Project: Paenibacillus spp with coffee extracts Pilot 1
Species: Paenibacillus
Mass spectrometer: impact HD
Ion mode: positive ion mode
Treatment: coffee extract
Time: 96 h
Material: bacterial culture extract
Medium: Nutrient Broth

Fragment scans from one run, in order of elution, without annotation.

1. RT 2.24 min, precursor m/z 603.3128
70.0225 7 / 127.0542 3 / 129.0705 3 / 130.0184 4 /
136.0451 11 / 147.0471 20 / 155.0538 3 / 169.1071 15 /
197.1052 19 / 227.0823 6 / 233.1089 8 / 244.1106 100 /
245.1135 15 / 261.1064 7 / 342.1701 3 / 360.1808 5 /
407.1846 9 / 504.2419 4 / 603.3114 16

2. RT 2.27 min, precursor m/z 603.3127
70.0228 5 / 130.0183 3 / 136.0447 11 / 147.0475 17 /
169.1074 14 / 197.1053 20 / 198.1070 3 / 227.0826 6 /
233.1089 7 / 244.1107 100 / 245.1137 16 / 261.1064 7 /
360.1817 4 / 407.1843 9 / 504.2414 5 / 603.3116 16

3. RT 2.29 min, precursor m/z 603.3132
70.0227 5 / 136.0449 10 / 147.0473 17 / 169.1071 14 /
197.1053 19 / 198.1073 3 / 227.0826 6 / 233.1090 7 /
244.1105 100 / 245.1136 15 / 261.1064 7 / 360.1811 5 /
407.1841 9 / 504.2407 5 / 603.3122 17

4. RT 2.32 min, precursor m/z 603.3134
70.0227 6 / 130.0184 4 / 136.0451 11 / 147.0473 20 /
169.1073 15 / 197.1054 19 / 227.0825 6 / 233.1091 8 /
244.1107 100 / 245.1137 15 / 261.1063 6 / 360.1814 4 /
407.1850 8 / 504.2423 4 / 603.3126 15

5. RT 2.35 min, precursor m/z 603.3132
70.0227 6 / 130.0184 3 / 136.0450 11 / 147.0474 19 /
169.1073 15 / 197.1053 21 / 198.1071 3 / 227.0826 6 /
233.1088 8 / 244.1106 100 / 245.1135 16 / 261.1062 7 /
360.1817 4 / 407.1846 9 / 504.2417 5 / 603.3131 15

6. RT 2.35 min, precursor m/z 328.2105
70.0228 53 / 72.0385 11 / 84.0411 11 / 86.0574 10 /
91.0156 4 / 98.0236 3 / 110.0366 12 / 112.0524 4 /
119.0164 5 / 120.0478 14 / 127.0544 3 / 129.0705 16 /
130.0567 4 / 132.0706 3 / 136.0454 15 / 156.0494 3 /
169.1072 32 / 170.1107 3 / 175.0936 3 / 183.1248 8 /
197.1045 6 / 215.1177 3 / 229.1343 100 / 230.1378 12

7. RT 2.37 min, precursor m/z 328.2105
70.0225 68 / 72.0384 10 / 84.0053 5 / 84.0410 15 /
86.0574 12 / 91.0158 4 / 98.0238 3 / 110.0366 18 /
112.0522 5 / 115.0527 3 / 120.0476 15 / 127.0545 3 /
129.0706 17 / 132.0702 3 / 136.0452 10 / 156.0496 4 /
169.1072 35 / 170.1083 3 / 175.0950 4 / 183.1241 8 /
197.1054 5 / 215.1183 4 / 229.1345 100 / 230.1376 10

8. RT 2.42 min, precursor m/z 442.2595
70.0228 28 / 84.0415 5 / 86.0574 14 / 110.0366 6 /
120.0479 6 / 127.0546 54 / 128.0573 5 / 129.0707 9 /
136.0451 4 / 143.0881 5 / 155.0533 92 / 156.0555 10 /
169.1071 100 / 170.1107 13 / 171.0865 8 / 175.0829 13 /
183.1244 8 / 197.1053 29 / 198.1080 4 / 211.1226 4 /
226.1346 25 / 227.1373 4 / 254.1321 21 / 255.1343 4 /
268.1487 9 / 272.1441 43 / 273.1468 8 / 329.1698 18 /
330.1736 3 / 339.2278 9

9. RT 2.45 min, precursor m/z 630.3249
70.0228 5 / 120.0477 4 / 129.0704 9 / 130.0185 3 /
147.0474 18 / 155.0534 3 / 156.0489 4 / 183.1243 4 /
197.1056 4 / 217.0993 6 / 222.1029 4 / 227.0826 7 /
240.1150 8 / 244.1106 100 / 245.1131 17 / 312.1787 4 /
318.1528 3 / 337.1755 3 / 351.1908 4 / 369.1825 9 /
387.1937 8 / 391.1891 10 / 411.2517 4 / 484.2495 4 /
627.3658 3 / 630.3242 23

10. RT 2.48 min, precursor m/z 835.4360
127.0546 8 / 155.0535 15 / 183.1246 3 / 212.0814 3 /
226.0988 2 / 240.1522 2 / 244.1110 9 / 250.1377 3 /
268.1129 6 / 268.1491 2 / 286.1245 4 / 297.1781 2 /
301.1365 2 / 325.1381 5 / 325.1745 4 / 339.1552 2 /
380.1835 2 / 394.2366 7 / 414.1914 16 / 415.1943 3 /
422.2328 8 / 423.2361 2 / 493.2384 4 / 511.2478 55 /
512.2510 14 / 513.2526 3 / 535.2838 3 / 550.2662 2 /
550.2883 2 / 553.2958 5 / 568.2717 27 / 569.2740 8 /
592.3090 7 / 593.3109 2 / 760.4017 4 / 835.4351 100

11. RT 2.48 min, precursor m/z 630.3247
70.0226 6 / 86.0575 3 / 120.0477 5 / 127.0544 4 /
129.0706 11 / 130.0182 4 / 147.0473 20 / 155.0536 6 /
169.1073 6 / 171.0501 3 / 183.1248 7 / 197.1055 10 /
199.0846 3 / 211.1221 6 / 217.0976 14 / 222.1034 4 /
227.0830 8 / 240.1152 9 / 244.1107 100 / 245.1131 17 /
294.1661 4 / 312.1783 10 / 318.1528 7 / 337.1745 3 /
369.1825 8 / 387.1932 8 / 391.1895 9 / 411.2523 10 /
412.2557 3 / 484.2506 4 / 627.3683 7 / 628.3722 3 /
630.3237 20

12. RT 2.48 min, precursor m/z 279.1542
84.0052 7 / 84.0413 8 / 86.0574 50 / 91.0159 4 /
103.0180 9 / 107.0139 11 / 110.0361 6 / 119.0168 3 /
120.0476 100 / 121.0509 9 / 129.0696 4 / 136.0453 15 /
166.0591 6

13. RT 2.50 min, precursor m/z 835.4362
127.0546 8 / 155.0535 14 / 183.1248 3 / 212.0814 3 /
244.1108 9 / 250.1371 3 / 268.1129 6 / 283.1245 2 /
297.1781 2 / 301.1369 2 / 325.1389 5 / 325.1750 4 /
339.1550 2 / 380.1838 3 / 394.2370 7 / 414.1913 16 /
415.1949 3 / 422.2326 8 / 423.2354 2 / 454.2238 3 /
456.2413 2 / 493.2372 4 / 511.2479 55 / 512.2505 14 /
513.2534 3 / 535.2852 3 / 550.2597 3 / 553.2963 10 /
554.2997 3 / 568.2711 25 / 569.2744 8 / 592.3082 7 /
593.3109 3 / 610.3190 3 / 760.4030 4 / 835.4350 100

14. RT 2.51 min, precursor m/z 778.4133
70.0224 3 / 127.0547 14 / 155.0534 26 / 156.0551 3 /
171.0499 3 / 183.1250 5 / 187.0836 14 / 212.0812 4 /
226.0978 4 / 244.1110 8 / 250.1371 5 / 268.1132 9 /
268.1487 3 / 297.1768 3 / 325.1391 11 / 325.1745 7 /
341.1701 4 / 357.1667 25 / 358.1699 5 / 394.2367 10 /
395.2398 3 / 422.2327 12 / 423.2344 4 / 454.2242 82 /
455.2273 20 / 456.2311 4 / 493.2382 3 / 511.2472 39 /
512.2499 12 / 513.2529 3 / 535.2844 4 / 564.3121 3 /
592.3079 11 / 593.3108 4 / 778.4119 100

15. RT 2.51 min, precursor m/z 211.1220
70.0225 36 / 86.0574 21 / 98.0230 18 / 114.0573 12 /
126.0465 4 / 127.0540 4 / 137.0407 5 / 138.0972 47 /
153.0375 16 / 154.0454 100 / 155.0502 8 / 155.1263 18 /
166.0959 4 / 183.1242 26 / 194.0940 5 / 211.1220 36

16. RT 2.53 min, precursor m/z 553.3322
70.0226 7 / 130.0183 5 / 147.0473 25 / 169.1073 4 /
183.1246 18 / 197.1055 3 / 211.1226 26 / 212.1254 4 /
227.0826 7 / 244.1107 100 / 245.1138 15 / 310.1988 4 /
343.1864 3 / 553.3317 8

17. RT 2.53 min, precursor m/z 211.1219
70.0226 29 / 86.0572 23 / 98.0230 20 / 111.9923 3 /
114.0571 11 / 126.0466 3 / 127.0546 3 / 137.0401 5 /
138.0974 45 / 153.0374 15 / 154.0454 100 / 155.0508 9 /
155.1260 15 / 183.1243 25 / 194.0950 4 / 211.1222 31

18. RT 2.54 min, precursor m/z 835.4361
70.0225 4 / 127.0546 10 / 129.0710 4 / 155.0537 18 /
171.0506 4 / 183.1246 5 / 212.0823 4 / 226.0999 4 /
244.1107 19 / 245.1130 4 / 268.1124 8 / 283.1258 4 /
286.1254 4 / 325.1390 5 / 341.1708 4 / 380.1848 4 /
394.2358 6 / 414.1921 15 / 422.2321 7 / 454.2247 4 /
456.2391 5 / 493.2368 5 / 511.2471 52 / 512.2505 13 /
535.2846 4 / 550.2611 5 / 553.2969 17 / 554.2984 6 /
568.2709 22 / 569.2748 7 / 592.3068 7 / 610.3181 4 /
760.4025 5 / 832.4025 4 / 833.4072 4 / 835.4340 100

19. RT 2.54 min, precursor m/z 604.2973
70.0227 28 / 110.0366 10 / 116.0368 25 / 127.0546 11 /
129.0710 18 / 136.0450 62 / 155.0539 17 / 169.1073 77 /
170.1107 9 / 171.0502 14 / 183.1244 15 / 189.0630 9 /
197.1052 71 / 198.1078 10 / 201.1005 11 / 211.1229 9 /
227.0826 91 / 228.0859 13 / 229.0980 17 / 233.1089 76 /
234.1121 13 / 244.1107 14 / 245.0960 14 / 261.1061 100 /
262.1093 20 / 326.1587 95 / 327.1619 22 / 342.1702 17 /
360.1813 38 / 361.1850 10 / 441.2285 25 / 442.2311 9 /
461.2346 17 / 489.2300 66 / 490.2321 27 / 604.2971 38

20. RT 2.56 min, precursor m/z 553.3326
70.0226 8 / 130.0185 5 / 147.0473 27 / 169.1073 5 /
183.1245 19 / 197.1052 3 / 211.1225 28 / 212.1255 4 /
227.0827 8 / 244.1106 100 / 245.1135 15 / 310.1987 3 /
553.3314 7

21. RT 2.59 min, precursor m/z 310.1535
70.0226 38 / 84.0414 24 / 86.0574 7 / 98.9383 6 /
101.0718 3 / 104.0170 25 / 110.0361 7 / 115.0531 4 /
120.0476 33 / 121.0514 4 / 129.0703 35 / 130.0549 25 /
147.0834 46 / 148.0860 4 / 156.0494 5 / 175.0935 5 /
181.0721 3 / 209.1082 5 / 217.1121 41 / 218.1154 5 /
219.0704 3 / 226.1347 16 / 227.1198 3 / 244.1468 100 /
245.1090 12 / 245.1484 10 / 247.0678 5 / 262.0801 7 /
264.0959 4 / 300.1563 11 / 308.0892 13

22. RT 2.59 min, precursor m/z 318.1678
84.0411 7 / 86.0575 43 / 110.0365 7 / 112.0521 3 /
118.0314 7 / 120.0478 8 / 129.0709 8 / 130.0336 5 /
132.0493 5 / 144.0517 16 / 146.0305 42 / 147.0337 5 /
157.1058 13 / 159.0634 12 / 170.0342 7 / 188.0465 100 /
189.0496 11 / 205.0742 6

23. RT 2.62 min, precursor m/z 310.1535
70.0227 38 / 80.9931 5 / 84.0414 36 / 86.0576 17 /
98.9383 17 / 100.0401 6 / 103.0183 6 / 104.0171 28 /
110.0362 26 / 112.0527 5 / 115.0528 6 / 116.9516 7 /
120.0481 52 / 129.0708 53 / 130.0323 5 / 130.0548 23 /
136.0453 8 / 147.0839 51 / 150.0637 5 / 153.0736 5 /
154.0928 5 / 156.0498 7 / 175.0931 8 / 181.0728 7 /
209.1071 6 / 211.1217 8 / 217.1136 45 / 218.1150 8 /
226.1346 18 / 244.1470 100 / 245.1086 13 / 245.1499 13 /
262.0807 6 / 264.0972 6 / 300.1569 7 / 308.0899 20

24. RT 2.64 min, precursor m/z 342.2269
70.0227 28 / 84.0413 4 / 86.0575 20 / 110.0361 4 /
120.0476 5 / 129.0703 3 / 183.1246 14 / 211.1221 4 /
229.1346 100 / 230.1382 11

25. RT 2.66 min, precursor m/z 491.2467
70.0227 24 / 72.0385 7 / 86.0209 5 / 86.0574 9 /
102.0189 6 / 110.0363 6 / 120.0475 15 / 129.0708 7 /
136.0451 3 / 143.0518 6 / 156.0490 9 / 166.0597 11 /
169.1071 9 / 171.0503 9 / 181.0724 9 / 183.1245 24 /
184.1278 4 / 197.1053 10 / 201.1008 22 / 202.1034 3 /
209.0699 7 / 211.1222 11 / 217.1124 4 / 229.0980 7 /
263.1221 100 / 264.1252 22 / 279.1183 5 / 279.1542 4 /
288.1399 9 / 295.1497 3 / 336.1436 3 / 392.2093 5

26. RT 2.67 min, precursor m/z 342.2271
70.0228 55 / 84.0415 9 / 86.0574 36 / 98.0233 5 /
110.0369 11 / 120.0478 14 / 129.0708 10 / 132.0707 3 /
175.0940 3 / 183.1241 50 / 184.1277 5 / 211.1228 7 /
229.1347 100 / 230.1378 14 / 245.1672 3

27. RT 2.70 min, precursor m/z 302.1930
70.0225 7 / 84.0416 7 / 86.0574 100 / 87.0602 5 /
110.0364 10 / 120.0479 12 / 129.0707 7 / 130.0339 4 /
132.0704 7 / 143.0882 74 / 144.0913 5 / 156.0489 3 /
170.0327 4 / 212.0810 4 / 300.1104 3

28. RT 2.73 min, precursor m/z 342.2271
70.0227 36 / 84.0409 5 / 86.0572 16 / 110.0361 6 /
120.0474 7 / 129.0710 5 / 183.1242 18 / 211.1216 4 /
229.1346 100 / 230.1375 12 / 319.0831 4

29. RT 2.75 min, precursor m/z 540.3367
70.0228 13 / 86.0573 13 / 98.0233 6 / 120.0477 3 /
126.0227 12 / 129.0704 5 / 155.0532 4 / 167.0915 4 /
183.1246 57 / 184.1277 8 / 195.0897 9 / 211.1225 53 /
212.1259 8 / 215.1171 5 / 233.1304 8 / 308.1833 16 /
309.1870 3 / 312.1788 7 / 326.1950 5 / 330.1905 32 /
331.1933 7 / 427.2482 100 / 428.2518 29 / 429.2540 4 /
540.3361 6

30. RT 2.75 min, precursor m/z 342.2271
70.0226 38 / 84.0407 3 / 86.0573 17 / 110.0365 4 /
120.0471 4 / 129.0705 4 / 183.1241 18 / 211.1227 4 /
229.1346 100 / 230.1373 11 / 319.0826 3

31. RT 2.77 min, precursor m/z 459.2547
70.0227 27 / 72.0387 4 / 98.0234 9 / 120.0477 4 /
126.0229 10 / 166.0593 4 / 169.1073 31 / 170.1103 5 /
195.0894 5 / 197.1054 16 / 263.1222 100 / 264.1255 22 /
360.1815 60 / 361.1844 16

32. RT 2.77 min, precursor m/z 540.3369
70.0228 13 / 86.0574 12 / 98.0232 7 / 126.0229 11 /
129.0703 3 / 167.0911 4 / 183.1247 60 / 184.1281 8 /
195.0898 9 / 211.1227 53 / 212.1257 8 / 215.1174 4 /
233.1302 8 / 308.1832 17 / 309.1869 4 / 312.1791 8 /
326.1953 5 / 330.1905 33 / 331.1938 7 / 427.2485 100 /
428.2516 29 / 429.2547 4 / 540.3353 7

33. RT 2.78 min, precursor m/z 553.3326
70.0227 12 / 86.0575 7 / 120.0479 5 / 129.0705 5 /
155.0536 3 / 167.0553 9 / 183.1247 17 / 184.0835 11 /
195.0534 9 / 211.1225 18 / 212.0816 45 / 213.0845 6 /
229.1348 100 / 230.1383 15 / 231.0780 7 / 239.1207 6 /
264.1180 4 / 267.1179 7 / 307.1631 4 / 308.1472 8 /
309.1327 19 / 310.1351 4 / 325.1742 20 / 326.1623 9 /
343.1867 11 / 423.2177 3 / 440.2438 18 / 441.2447 5 /
553.3320 20

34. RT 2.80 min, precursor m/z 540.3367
70.0228 13 / 86.0573 14 / 98.0232 7 / 120.0478 5 /
126.0227 12 / 129.0705 4 / 155.0536 6 / 167.0917 4 /
183.1245 61 / 184.1277 8 / 195.0898 9 / 211.1225 54 /
212.1256 9 / 215.1179 3 / 233.1302 8 / 308.1836 17 /
309.1862 4 / 312.1786 8 / 326.1946 5 / 330.1905 34 /
331.1936 7 / 409.2369 3 / 427.2483 100 / 428.2514 30 /
429.2539 4 / 540.3353 7

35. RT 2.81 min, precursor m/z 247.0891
70.0225 14 / 86.0566 4 / 91.0156 4 / 98.0227 19 /
103.0184 14 / 115.0199 5 / 117.0231 3 / 118.0316 15 /
120.0477 77 / 121.0514 5 / 126.0469 4 / 130.0338 19 /
132.0495 26 / 133.0529 3 / 137.0404 4 / 142.0350 11 /
143.0421 4 / 144.0507 11 / 146.0310 37 / 153.0374 14 /
154.0455 100 / 155.0491 7 / 159.0641 46 / 160.0497 4 /
160.0661 5 / 170.0340 17 / 172.0860 19 / 188.0468 19 /
217.1125 6 / 245.1104 6

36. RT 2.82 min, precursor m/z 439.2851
70.0227 19 / 86.0574 10 / 98.0230 8 / 120.0475 4 /
126.0227 10 / 183.1245 20 / 184.1277 3 / 195.0894 4 /
211.1222 13 / 229.1347 100 / 230.1380 16 / 326.1947 61 /
327.1980 14

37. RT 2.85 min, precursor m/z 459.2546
70.0227 24 / 72.0388 4 / 98.0233 9 / 120.0474 4 /
126.0229 10 / 169.1072 33 / 170.1102 4 / 195.0893 5 /
197.1053 16 / 263.1222 100 / 264.1257 20 / 360.1812 58 /
361.1848 16

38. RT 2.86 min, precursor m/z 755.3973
70.0231 7 / 86.0574 10 / 120.0475 5 / 127.0546 4 /
129.0712 6 / 155.0536 6 / 159.0646 4 / 167.0559 8 /
169.1079 4 / 183.1246 5 / 184.0839 12 / 195.0531 5 /
203.0447 4 / 211.1225 5 / 212.0816 67 / 213.0843 8 /
226.0986 5 / 229.1350 100 / 230.1382 13 / 244.1110 10 /
309.1369 6 / 316.1360 8 / 325.1763 5 / 326.1613 6 /
343.1862 9 / 397.1290 4 / 401.1781 5 / 413.1971 6 /
423.2174 5 / 427.2484 7 / 440.2441 59 / 441.2468 17 /
482.2209 4 / 527.2433 6 / 752.4311 4 / 755.3970 6

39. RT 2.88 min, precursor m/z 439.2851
70.0227 20 / 86.0573 11 / 98.0233 8 / 120.0478 5 /
126.0226 10 / 129.0706 4 / 183.1245 22 / 184.1273 3 /
195.0895 4 / 211.1223 12 / 229.1348 100 / 230.1378 17 /
326.1949 56 / 327.1980 13

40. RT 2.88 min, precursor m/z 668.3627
70.0226 6 / 167.0549 8 / 184.0836 12 / 195.0533 7 /
201.1006 10 / 212.0813 55 / 213.0842 7 / 229.0997 3 /
229.1348 100 / 230.1379 14 / 264.1180 3 / 309.1337 7 /
326.1592 6 / 343.1862 8 / 423.2165 5 / 440.2438 37 /
441.2466 11
